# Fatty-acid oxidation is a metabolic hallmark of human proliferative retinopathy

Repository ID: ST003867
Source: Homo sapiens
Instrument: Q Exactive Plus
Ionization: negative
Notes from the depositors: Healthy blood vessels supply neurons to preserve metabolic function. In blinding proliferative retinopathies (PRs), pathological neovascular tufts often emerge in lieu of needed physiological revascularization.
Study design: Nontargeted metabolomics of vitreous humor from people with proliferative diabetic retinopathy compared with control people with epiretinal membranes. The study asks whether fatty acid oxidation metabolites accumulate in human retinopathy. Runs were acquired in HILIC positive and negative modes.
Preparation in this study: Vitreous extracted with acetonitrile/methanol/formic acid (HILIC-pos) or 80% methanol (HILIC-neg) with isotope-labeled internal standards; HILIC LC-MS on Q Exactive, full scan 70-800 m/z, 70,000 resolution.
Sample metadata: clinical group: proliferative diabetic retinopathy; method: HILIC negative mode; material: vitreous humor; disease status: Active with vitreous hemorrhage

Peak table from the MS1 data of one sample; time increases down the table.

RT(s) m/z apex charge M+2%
314 249.024 4.4e5 - -
314 141.011 4.3e5 - -
314 271.006 2.9e5 - -
314 85.029 1.8e5 - -
314 132.030 1.4e5 - -
315 168.019 7.5e5 - -
315 189.003 4.7e5 - -
315 71.014 4.4e5 - -
315 124.015 3.3e5 - -
315 115.820 1.7e5 - -
316 197.032 1.5e6 - -
316 169.025 3.3e5 - -
316 116.072 2.3e5 - -
316 260.974 1.4e5 - -
316 142.999 1.1e6 - -
316 127.001 9.3e5 - -
316 115.004 2.8e5 - -
316 182.032 1.5e5 - -
317 76.970 1.2e6 - -
317 101.024 1.1e6 - -
317 71.014 4.3e5 - -
317 212.065 3.7e5 - -
317 212.066 3.6e5 - -
317 167.015 3.4e5 - -
317 115.004 2.5e5 - -
317 90.986 2.0e5 - -
317 192.023 1.7e5 - -
317 141.011 3.4e5 - -
317 116.929 1.7e5 - -
318 142.999 9.8e5 - -
318 108.996 1.1e6 - -
318 115.004 2.7e5 - -
319 214.079 2.2e5 - -
319 204.971 1.6e5 - -
319 101.024 1.0e6 - -
319 129.019 7.8e5 - -
320 171.030 5.2e5 - -
320 108.996 1.3e6 - -
320 175.037 1.6e5 - -
321 119.017 4.3e5 - -
321 98.972 1.4e6 - -
321 117.019 1.8e5 - -
321 159.114 3.6e5 - -
322 76.970 1.3e6 - -
322 127.001 9.4e5 - -
322 176.984 5.7e5 - -
322 100.497 1.3e5 - -
322 141.011 3.3e5 - -
323 76.970 1.1e6 - -
323 85.029 1.5e5 - -
323 98.972 1.1e6 - -
323 142.999 1.0e6 - -
323 71.014 3.9e5 - -
323 76.970 1.3e6 - -
323 127.001 8.0e5 - -
323 115.004 2.1e5 - -
324 90.986 1.8e5 - -
325 135.030 6.2e5 - -
325 71.014 3.7e5 - -
325 98.972 7.6e5 - -
325 212.089 1.4e5 - -
325 119.035 3.6e5 - -
327 108.996 1.1e6 - -
327 127.001 7.9e5 - -
327 129.019 7.8e5 - -
327 119.017 4.1e5 - -
327 175.051 1.5e5 - -
327 129.019 7.3e5 - -
328 141.011 3.1e5 - -
328 85.029 1.5e5 - -
328 96.976 1.6e6 - -
328 108.996 1.2e6 - -
329 76.970 1.2e6 - -
329 101.024 9.4e5 - -
329 105.019 9.0e5 - -
329 135.030 6.7e5 - -
329 175.035 1.4e5 - -
329 125.024 3.6e5 - -
329 71.014 3.8e5 - -
329 90.986 1.9e5 - -
329 175.037 1.5e5 - -
330 127.001 7.9e5 - -
330 115.004 1.8e5 - -
331 212.089 1.5e5 - -
331 108.996 1.2e6 - -
331 212.083 3.2e5 - -
331 141.011 3.1e5 - -
332 76.970 1.3e6 - -
332 105.019 1.0e6 - -
332 129.019 7.0e5 1 -
332 175.050 1.6e5 - -
332 115.004 1.4e5 - -
333 156.997 2.1e5 - -
333 242.176 1.4e5 - -
333 141.012 3.2e5 - -
334 108.996 1.0e6 - -
334 76.970 1.2e6 - -
334 129.019 5.9e5 - -
335 101.024 7.5e5 - -
335 135.030 6.6e5 - -
